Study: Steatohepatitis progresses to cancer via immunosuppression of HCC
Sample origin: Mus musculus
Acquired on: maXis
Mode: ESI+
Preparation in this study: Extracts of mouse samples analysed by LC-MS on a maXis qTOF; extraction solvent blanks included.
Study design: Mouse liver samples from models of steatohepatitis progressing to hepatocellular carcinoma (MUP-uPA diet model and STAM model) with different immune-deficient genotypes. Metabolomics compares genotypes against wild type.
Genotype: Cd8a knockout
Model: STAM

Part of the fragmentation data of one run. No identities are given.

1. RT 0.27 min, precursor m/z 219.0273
strong (>30%): 149.9940 177.0629 219.0279
medium (5-30%): 82.9444 90.9781 117.0530 151.9893 159.0517 168.0696
weak (<5%): 104.1034 134.0191 135.9811 147.1149 203.0410

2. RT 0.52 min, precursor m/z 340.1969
strong (>30%): 132.1029
medium (5-30%): 86.0978 87.1007 133.1036 338.1678 338.2796
weak (<5%): 208.0647 338.1205

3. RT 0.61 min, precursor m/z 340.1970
strong (>30%): 132.1018
medium (5-30%): 86.0974 87.1017 133.1070 228.0947
weak (<5%): 122.0739 166.0838

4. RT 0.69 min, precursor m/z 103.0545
strong (>30%): 79.0175 103.0546
medium (5-30%): 88.0236 97.0282

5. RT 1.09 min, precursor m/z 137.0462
strong (>30%): 137.0461
medium (5-30%): 119.0360

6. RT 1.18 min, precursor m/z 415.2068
strong (>30%): 126.0569 144.0661 186.0788 204.0865 250.1279
medium (5-30%): 110.0718 127.0567 138.0524 166.0861 204.0589 216.1090 231.0769 291.0731 370.1162

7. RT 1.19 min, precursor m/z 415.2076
strong (>30%): 204.0889 250.1294
medium (5-30%): 120.0798 126.0515 137.0458 138.0555 144.0665 145.0554 166.0880 168.0682 186.0799 248.1042 251.1343 378.1369

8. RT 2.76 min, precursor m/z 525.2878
strong (>30%): 525.2879
medium (5-30%): 116.0728 120.0819 235.1078 422.2297 522.2700 522.3040 523.2692
weak (<5%): 86.0971 136.0787 213.1231 229.1514 263.1441 291.1362

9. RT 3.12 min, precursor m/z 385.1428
strong (>30%): 180.1029 303.1710
medium (5-30%): 116.0717 124.0758 126.0561 181.1067 304.1754
weak (<5%): 120.0812 273.1235

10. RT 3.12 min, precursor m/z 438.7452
strong (>30%): 86.0968 116.0674 136.0754 229.1553 331.6991
medium (5-30%): 120.0830 156.0772 185.1631 187.1107 215.1066 326.2103 326.2470 332.2009 436.2340

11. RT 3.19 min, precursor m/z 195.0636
strong (>30%): 195.0638
medium (5-30%): 105.0638 106.0638 135.0165 150.0859 154.9657 159.0651 168.1056 176.2125 187.1426
weak (<5%): 121.0660 135.0450 135.1169 145.0221

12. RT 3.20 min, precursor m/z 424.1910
strong (>30%): 180.1023 303.1701
medium (5-30%): 116.0733 120.0823 124.0768 196.1357 208.1120 301.1469 304.1740 310.1757 409.2067 422.2578 422.2866 424.1916

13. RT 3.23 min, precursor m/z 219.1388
strong (>30%): 177.0895 219.1376
medium (5-30%): 97.0994 149.0941 153.1313 174.1360 203.1100
weak (<5%): 116.0733 120.0790 124.0735 164.0816 205.1226 217.0631 217.1224

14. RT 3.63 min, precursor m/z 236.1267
strong (>30%): 236.1253
medium (5-30%): 95.0843 119.0887 133.0310 135.0089 177.1337
weak (<5%): 151.1158 160.0848 166.0869 167.0935 201.0555

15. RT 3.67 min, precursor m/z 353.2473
strong (>30%): 353.2454
medium (5-30%): 121.0996 136.0791 170.1070 211.1480 227.1083 229.1281 252.1862 315.2026 317.2270 333.2191 335.2305 351.1978 351.2366

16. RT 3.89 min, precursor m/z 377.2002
strong (>30%): 179.1466 275.1999 277.2202 278.2296 295.2231 375.2315
medium (5-30%): 104.0515 121.1016 133.1021 189.1137 192.1455 209.1168 357.1845 362.2411

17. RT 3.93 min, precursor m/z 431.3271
strong (>30%): 388.2816 431.3262
medium (5-30%): 159.1215 370.2796 389.2877
weak (<5%): 149.0989 209.1391 215.1386 249.1708 295.2323 353.2467 401.6923 411.2692 414.3162

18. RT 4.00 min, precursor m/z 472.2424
strong (>30%): 180.1019 347.1640 451.1659 472.2429
medium (5-30%): 120.0826 196.1342 217.1307 227.1743 229.1494 303.1716 345.1418 351.1854 369.2003 470.2300

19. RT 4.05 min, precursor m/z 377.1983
strong (>30%): 99.0807 151.1128 161.1361 163.1132 179.1396 209.1186 227.1336 245.1389 277.2198 295.2289 325.2106 343.2300 361.2364 377.1953

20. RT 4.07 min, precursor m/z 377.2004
strong (>30%): 131.0458 189.1140 209.1194 227.1285 277.2151 295.2337 297.2209 315.2401 321.1804 325.2092 358.1691 375.1773 375.2431
medium (5-30%): 113.0587

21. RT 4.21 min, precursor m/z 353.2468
strong (>30%): 353.2477
medium (5-30%): 86.0962 133.0986 145.1015 171.1177 173.1299 185.1349 211.1486 217.1600 235.1688 255.1432 263.2407 317.2046 335.2368

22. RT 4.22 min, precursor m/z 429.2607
strong (>30%): 429.2583
medium (5-30%): 84.0803 145.0963 146.0259 149.0971 203.1424 215.1413 245.1364 333.2052 353.2207 371.2610 411.1909 427.2214 427.2686

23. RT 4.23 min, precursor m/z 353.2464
strong (>30%): 353.2476
medium (5-30%): 133.1005 157.0985 159.1192 175.1152 183.1180 185.1301 197.1365 209.1348 211.1490 225.1687 255.1375 271.1743 351.2265

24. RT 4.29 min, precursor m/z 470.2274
strong (>30%): 345.1453 470.2262
medium (5-30%): 180.1053 317.1525 346.1509 467.2695 468.3063

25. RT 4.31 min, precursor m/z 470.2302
strong (>30%): 345.1446
medium (5-30%): 139.0526 213.1288 229.1565 317.1474 346.1476 347.1491 371.2585 387.2500 429.2604 467.2709 468.2089 468.3080 470.2277

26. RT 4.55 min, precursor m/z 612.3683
strong (>30%): 180.1018 204.0874 303.1714
medium (5-30%): 126.0540 138.0562 181.1059 205.0862 230.1178 304.1739 355.2679 484.2407 497.2780 609.3235 610.3500

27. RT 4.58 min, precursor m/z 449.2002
strong (>30%): 155.0707 173.0820 173.1349 259.1185 363.1714 447.2827
medium (5-30%): 207.1389 223.1485 242.1102 271.2018 277.1299 333.1688 355.2628 429.3013

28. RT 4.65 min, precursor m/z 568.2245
strong (>30%): 411.2224 429.2348 527.1967 545.2086
medium (5-30%): 355.2590 373.2714 393.2100 412.2242 430.2271 447.2469 509.1879 528.2028 529.1944 546.2130

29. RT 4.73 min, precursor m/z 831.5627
strong (>30%): 353.2477 371.2592 389.2701 407.2790 425.2893
medium (5-30%): 335.2361 354.2515 369.2426 372.2618 387.2532 390.2713 405.2620 429.2607 831.5541

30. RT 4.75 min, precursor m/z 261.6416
strong (>30%): 151.0412 157.0287 169.0749 182.0953 190.1454 191.1063 196.0957 209.0631 211.1474 223.1173 231.1155 250.1321 251.8730 253.1434
